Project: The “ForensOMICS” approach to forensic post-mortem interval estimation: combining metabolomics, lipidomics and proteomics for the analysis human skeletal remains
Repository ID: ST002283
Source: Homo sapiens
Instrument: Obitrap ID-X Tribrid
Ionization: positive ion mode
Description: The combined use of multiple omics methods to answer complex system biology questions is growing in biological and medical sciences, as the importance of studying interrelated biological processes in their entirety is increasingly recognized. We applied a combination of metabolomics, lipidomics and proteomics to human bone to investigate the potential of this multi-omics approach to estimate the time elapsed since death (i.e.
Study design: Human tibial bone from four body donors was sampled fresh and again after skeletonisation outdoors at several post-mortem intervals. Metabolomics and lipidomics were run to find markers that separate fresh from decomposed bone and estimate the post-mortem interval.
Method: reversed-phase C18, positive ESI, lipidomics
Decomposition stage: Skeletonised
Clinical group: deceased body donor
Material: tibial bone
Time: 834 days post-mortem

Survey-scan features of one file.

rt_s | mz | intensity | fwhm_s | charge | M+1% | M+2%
778 | 888.112 | 3.5e5 | 7 | - | - | -
778 | 922.667 | 2.4e5 | 4 | - | - | -
779 | 694.651 | 8.3e5 | 5 | 1 | 50 | -
779 | 866.099 | 5.0e5 | 10 | - | - | -
779 | 830.776 | 4.2e5 | 4 | 1 | 46 | -
779 | 671.575 | 2.3e5 | 5 | - | - | -
782 | 791.671 | 4.7e5 | 5 | 1 | 67 | -
782 | 576.536 | 2.2e5 | 7 | - | - | -
782 | 897.779 | 1.8e5 | 11 | - | - | -
782 | 1055.901 | 2.4e5 | 7 | 1 | 84 | -
782 | 519.712 | 2.1e5 | 7 | - | - | -
784 | 843.742 | 2.7e5 | 5 | 1 | 68 | -
786 | 888.801 | 2.1e5 | 6 | - | - | -
787 | 862.786 | 4.6e5 | 5 | 1 | 41 | -
787 | 954.848 | 2.2e5 | 6 | 1 | 76 | -
787 | 911.746 | 2.1e5 | 6 | 1 | 53 | -
788 | 895.773 | 7.3e5 | 11 | 1 | 60 | -
788 | 869.757 | 5.1e5 | 12 | 1 | 59 | 22
788 | 944.864 | 5.1e5 | 13 | - | - | -
789 | 874.786 | 3.4e5 | 3 | - | - | -
795 | 448.840 | 2.0e5 | 4 | - | - | -
795 | 504.368 | 2.1e5 | 8 | 3 | 72 | -
796 | 824.770 | 5.3e5 | 2 | - | - | -
796 | 613.096 | 1.8e5 | 8 | - | - | -
796 | 641.778 | 1.8e5 | 13 | - | - | -
797 | 1175.089 | 3.2e5 | 6 | 1 | 88 | 58
799 | 822.574 | 3.5e5 | 6 | - | - | -
799 | 436.401 | 2.2e5 | 17 | - | - | -
799 | 480.391 | 2.0e5 | 18 | - | - | -
801 | 935.804 | 4.2e5 | 6 | 1 | 78 | -
801 | 957.863 | 2.3e5 | 8 | - | - | -
801 | 1149.074 | 1.9e5 | 5 | - | - | -
801 | 946.879 | 6.1e5 | 7 | 1 | 69 | 25
801 | 925.762 | 5.9e5 | 6 | - | - | -
801 | 927.766 | 1.8e5 | 6 | - | - | -
803 | 935.875 | 8.9e5 | 6 | - | - | -
803 | 1046.911 | 5.4e5 | 6 | 1 | 94 | 34
803 | 899.747 | 4.3e5 | 6 | 1 | 68 | 29
803 | 1055.901 | 3.1e5 | 6 | 1 | 78 | 41
803 | 926.766 | 3.9e5 | 6 | - | - | -
803 | 956.862 | 3.0e5 | 7 | - | - | -
803 | 801.062 | 2.0e5 | 2 | - | - | -
803 | 627.102 | 1.8e5 | 3 | - | - | -
804 | 857.757 | 7.0e5 | 5 | 1 | 62 | 21
804 | 1043.992 | 9.8e5 | 5 | 1 | 77 | 32
804 | 1039.036 | 8.5e5 | 5 | 1 | 61 | 27
804 | 1022.010 | 5.6e5 | 5 | 1 | 69 | 34
805 | 1067.067 | 3.6e5 | 5 | 1 | 88 | 28
807 | 519.712 | 2.2e5 | 3 | - | - | -
808 | 874.785 | 9.3e5 | 4 | - | - | -
808 | 902.817 | 8.7e5 | 2 | 1 | 58 | -
808 | 850.785 | 3.5e5 | 4 | - | - | -
809 | 539.385 | 3.0e5 | 10 | - | - | -
811 | 668.635 | 8.9e5 | 5 | 1 | 53 | -
811 | 1058.007 | 8.5e5 | 5 | 1 | 71 | 23
811 | 1053.052 | 8.0e5 | 5 | 1 | 79 | 28
811 | 696.666 | 7.5e5 | 5 | 1 | 53 | -
811 | 1037.029 | 4.6e5 | 5 | 1 | 32 | -
811 | 1036.026 | 4.3e5 | 6 | - | - | -
811 | 1081.083 | 3.4e5 | 3 | 1 | 76 | 35
811 | 536.405 | 2.7e5 | 6 | - | - | -
811 | 641.778 | 2.0e5 | 8 | - | - | -
813 | 1073.911 | 2.7e5 | 2 | 1 | 57 | -
813 | 945.653 | 2.6e5 | 6 | - | - | -
816 | 1052.912 | 2.4e5 | 7 | 1 | 72 | 46
816 | 868.824 | 4.0e5 | 5 | - | - | -
816 | 483.880 | 3.2e5 | 6 | - | - | -
816 | 947.884 | 3.1e5 | 5 | - | - | -
816 | 888.837 | 2.8e5 | 4 | - | - | -
816 | 612.428 | 2.4e5 | 32 | - | - | -
816 | 890.817 | 1.9e5 | 5 | - | - | -
816 | 944.864 | 1.9e5 | 8 | 1 | 82 | -
818 | 862.823 | 3.9e5 | 8 | 1 | 69 | -
818 | 897.788 | 2.4e5 | 5 | 1 | 72 | -
818 | 510.034 | 2.2e5 | 10 | - | - | -
818 | 656.532 | 1.8e5 | 5 | - | - | -
819 | 836.807 | 3.5e5 | 6 | 1 | 45 | -
819 | 777.698 | 3.2e5 | 8 | 1 | 76 | -
819 | 890.854 | 2.6e5 | 4 | 1 | 39 | -
819 | 612.762 | 1.9e5 | 16 | - | - | -
819 | 876.801 | 3.6e5 | 5 | - | - | -
822 | 598.086 | 3.2e5 | 3 | - | - | -
822 | 752.686 | 3.0e5 | 5 | - | - | -
822 | 642.445 | 2.6e5 | 4 | - | - | -
822 | 680.808 | 2.3e5 | 4 | - | - | -
822 | 534.388 | 2.8e5 | 3 | - | - | -
822 | 443.338 | 2.0e5 | 6 | - | - | -
823 | 751.683 | 3.3e5 | 6 | - | - | -
824 | 1096.938 | 3.3e5 | 8 | 1 | 75 | -
827 | 958.880 | 4.0e5 | 10 | 1 | 66 | -
829 | 960.895 | 7.3e5 | 8 | 1 | 63 | 22
830 | 911.804 | 6.9e5 | 6 | 1 | 71 | -
830 | 948.895 | 2.7e5 | 7 | 1 | 62 | -
831 | 885.788 | 5.7e5 | 6 | 1 | 60 | -
832 | 936.887 | 6.7e5 | 7 | 1 | 21 | -
835 | 876.800 | 5.1e5 | 3 | - | - | -
835 | 902.817 | 3.4e5 | 3 | 1 | 65 | -
835 | 904.832 | 3.0e5 | 3 | - | - | -
835 | 874.786 | 2.5e5 | 6 | - | - | -
835 | 853.802 | 1.9e5 | 4 | 1 | 46 | -
839 | 1066.928 | 2.0e5 | 15 | 1 | 62 | -
840 | 923.883 | 1.8e5 | 13 | - | - | -
843 | 922.878 | 3.3e5 | 12 | - | - | -
843 | 946.880 | 1.8e5 | 10 | 1 | 65 | -
845 | 920.864 | 4.1e5 | 5 | 1 | 74 | -
845 | 894.848 | 8.2e5 | 11 | 1 | 55 | 16
848 | 805.729 | 2.4e5 | 7 | 1 | 48 | -
848 | 864.838 | 2.3e5 | 6 | 1 | 54 | -
851 | 779.714 | 5.4e5 | 5 | 1 | 59 | 17
854 | 986.912 | 1.9e5 | 6 | 1 | 66 | -
857 | 960.896 | 5.3e5 | 7 | 1 | 75 | -
858 | 988.925 | 1.9e5 | 9 | - | - | -
859 | 934.880 | 5.5e5 | 7 | 1 | 68 | -
859 | 859.104 | 1.9e5 | 4 | - | - | -
860 | 936.894 | 7.4e5 | 6 | 1 | 62 | 26
861 | 519.712 | 3.4e5 | 3 | - | - | -
871 | 922.880 | 2.8e5 | 13 | 1 | 64 | -
872 | 734.755 | 8.5e5 | 9 | 1 | 57 | 16
873 | 906.844 | 5.9e5 | 3 | - | - | -
873 | 880.830 | 3.4e5 | 3 | - | - | -
873 | 865.596 | 2.9e5 | 17 | 1 | 86 | -
873 | 824.771 | 2.5e5 | 5 | 1 | 42 | -
874 | 594.947 | 2.9e5 | 9 | - | - | -
874 | 637.115 | 2.3e5 | 10 | - | - | -
874 | 852.800 | 2.2e5 | 3 | - | - | -
875 | 651.122 | 3.1e5 | 9 | - | - | -
875 | 536.404 | 3.1e5 | 4 | - | - | -
875 | 483.879 | 2.9e5 | 14 | - | - | -
875 | 921.692 | 2.8e5 | 19 | - | - | -
875 | 627.103 | 2.8e5 | 4 | - | - | -
875 | 612.762 | 2.7e5 | 9 | - | - | -
875 | 888.612 | 2.6e5 | 5 | - | - | -
875 | 666.132 | 2.5e5 | 7 | - | - | -
875 | 583.745 | 2.3e5 | 7 | - | - | -
876 | 684.730 | 6.2e5 | 5 | - | - | -
876 | 1133.042 | 2.7e5 | 5 | 1 | 86 | -
876 | 926.926 | 2.7e5 | 5 | 1 | 79 | -
880 | 851.789 | 3.7e5 | 6 | - | - | -
880 | 807.745 | 2.6e5 | 3 | 1 | 59 | -
882 | 642.113 | 1.9e5 | 5 | - | - | -
884 | 902.818 | 9.8e5 | 3 | - | - | -
884 | 850.786 | 4.5e5 | 3 | - | - | -
884 | 930.848 | 3.2e5 | 7 | 1 | 68 | -
885 | 988.927 | 2.6e5 | 7 | 1 | 66 | 50
885 | 962.912 | 2.3e5 | 8 | 1 | 82 | -
886 | 964.924 | 1.9e5 | 6 | - | - | -
886 | 936.896 | 4.1e5 | 7 | 1 | 55 | -
887 | 722.755 | 3.2e5 | 12 | - | - | -
889 | 624.456 | 9.9e5 | 2 | - | - | -
889 | 1168.850 | 9.6e5 | 2 | 1 | 74 | -
889 | 773.539 | 9.5e5 | 3 | - | - | -
889 | 902.127 | 9.4e5 | 2 | - | - | -
889 | 576.411 | 9.4e5 | 2 | 1 | 26 | -
889 | 878.641 | 9.3e5 | 2 | - | - | -
889 | 832.636 | 9.3e5 | 2 | - | - | -
889 | 800.561 | 9.0e5 | 2 | - | - | -
889 | 924.139 | 8.8e5 | 2 | - | - | -
889 | 684.563 | 8.4e5 | 2 | - | - | -
889 | 822.574 | 8.1e5 | 2 | - | - | -
889 | 788.610 | 8.0e5 | 2 | 1 | 51 | -
889 | 656.531 | 7.9e5 | 2 | - | - | -
889 | 749.039 | 7.9e5 | 2 | - | - | -
889 | 716.552 | 7.8e5 | 2 | - | - | -
889 | 620.437 | 7.7e5 | 2 | 1 | 54 | -
889 | 497.425 | 7.6e5 | 2 | - | - | -
889 | 922.668 | 7.6e5 | 2 | - | - | -
889 | 744.584 | 7.5e5 | 2 | 1 | 51 | -
889 | 642.479 | 7.5e5 | 2 | - | - | -
889 | 700.557 | 7.3e5 | 2 | - | - | -
889 | 760.542 | 7.0e5 | 2 | 1 | 48 | -
889 | 1184.846 | 7.0e5 | 2 | 1 | 40 | -
889 | 391.343 | 6.9e5 | 2 | - | - | -
889 | 760.579 | 6.9e5 | 2 | - | - | -
889 | 728.589 | 6.8e5 | 2 | - | - | -
889 | 532.385 | 6.8e5 | 2 | - | - | -
889 | 945.651 | 6.7e5 | 2 | 1 | 61 | -
889 | 727.026 | 6.5e5 | 3 | - | - | -
889 | 476.307 | 6.4e5 | 2 | - | - | -
889 | 407.338 | 6.4e5 | 2 | - | - | -
889 | 597.752 | 6.2e5 | 2 | - | - | -
889 | 717.556 | 6.1e5 | 2 | - | - | -
889 | 1140.819 | 6.0e5 | 2 | 1 | 67 | -
889 | 865.596 | 5.9e5 | 2 | - | - | -
889 | 596.510 | 5.9e5 | 2 | - | - | -
889 | 508.458 | 5.8e5 | 2 | - | - | -
889 | 864.625 | 5.7e5 | 2 | - | - | -
889 | 539.385 | 5.5e5 | 2 | - | - | -
889 | 554.426 | 5.4e5 | 2 | - | - | -
889 | 510.401 | 5.4e5 | 2 | - | - | -
889 | 466.375 | 5.3e5 | 3 | - | - | -
889 | 436.401 | 5.3e5 | 2 | - | - | -
889 | 1009.744 | 5.3e5 | 2 | - | - | -
889 | 880.615 | 5.3e5 | 2 | 2 | 62 | -
889 | 586.452 | 5.2e5 | 2 | - | - | -
889 | 640.536 | 5.2e5 | 2 | 1 | 51 | -
889 | 965.718 | 5.1e5 | 2 | - | - | -
889 | 804.568 | 5.0e5 | 2 | - | - | -
889 | 542.427 | 4.7e5 | 2 | - | - | -
889 | 504.369 | 4.7e5 | 2 | - | - | -
889 | 583.077 | 4.7e5 | 2 | - | - | -
889 | 877.665 | 4.5e5 | 2 | - | - | -
889 | 629.468 | 4.5e5 | 3 | 1 | 55 | -
889 | 498.401 | 4.4e5 | 3 | - | - | -
889 | 752.516 | 4.4e5 | 3 | - | - | -
889 | 519.712 | 4.3e5 | 2 | - | - | -
889 | 520.334 | 4.3e5 | 2 | - | - | -
889 | 598.454 | 4.1e5 | 2 | - | - | -
889 | 448.339 | 4.0e5 | 3 | - | - | -
889 | 910.126 | 4.0e5 | 2 | 2 | 62 | -
889 | 966.694 | 3.9e5 | 4 | - | - | -
889 | 804.604 | 3.9e5 | 3 | - | - | -
889 | 968.167 | 3.8e5 | 2 | 2 | 79 | -
889 | 568.478 | 3.8e5 | 3 | - | - | -
889 | 554.463 | 3.8e5 | 2 | - | - | -
889 | 469.863 | 3.7e5 | 3 | - | - | -
889 | 436.364 | 3.7e5 | 2 | - | - | -
889 | 674.504 | 3.7e5 | 3 | - | - | -
889 | 668.985 | 3.6e5 | 3 | - | - | -
889 | 666.468 | 3.5e5 | 2 | - | - | -
889 | 492.365 | 3.5e5 | 2 | - | - | -
889 | 665.463 | 3.4e5 | 2 | - | - | -
889 | 480.390 | 3.4e5 | 2 | - | - | -
889 | 717.521 | 3.3e5 | 2 | - | - | -
889 | 552.485 | 3.2e5 | 3 | - | - | -
889 | 686.505 | 3.1e5 | 2 | - | - | -
889 | 612.504 | 3.0e5 | 2 | - | - | -
889 | 874.786 | 3.0e5 | 3 | - | - | -
889 | 524.416 | 2.9e5 | 3 | - | - | -
889 | 500.323 | 2.9e5 | 5 | - | - | -
889 | 730.532 | 2.9e5 | 3 | - | - | -
889 | 537.536 | 2.7e5 | 2 | - | - | -
889 | 932.138 | 2.7e5 | 3 | - | - | -
889 | 950.728 | 2.6e5 | 3 | - | - | -
889 | 683.500 | 2.6e5 | 2 | - | - | -
889 | 723.758 | 2.5e5 | 9 | - | - | -
889 | 656.455 | 2.5e5 | 5 | - | - | -
889 | 514.393 | 2.5e5 | 5 | - | - | -
889 | 473.346 | 2.3e5 | 2 | - | - | -
889 | 514.878 | 1.9e5 | 2 | - | - | -
891 | 696.739 | 4.3e5 | 10 | 1 | 55 | -
893 | 824.771 | 5.9e5 | 4 | - | - | -
893 | 773.539 | 3.5e5 | 2 | 1 | 36 | -
893 | 877.666 | 2.7e5 | 3 | - | - | -
893 | 558.448 | 1.9e5 | 3 | - | - | -
896 | 852.799 | 4.5e5 | 2 | - | - | -
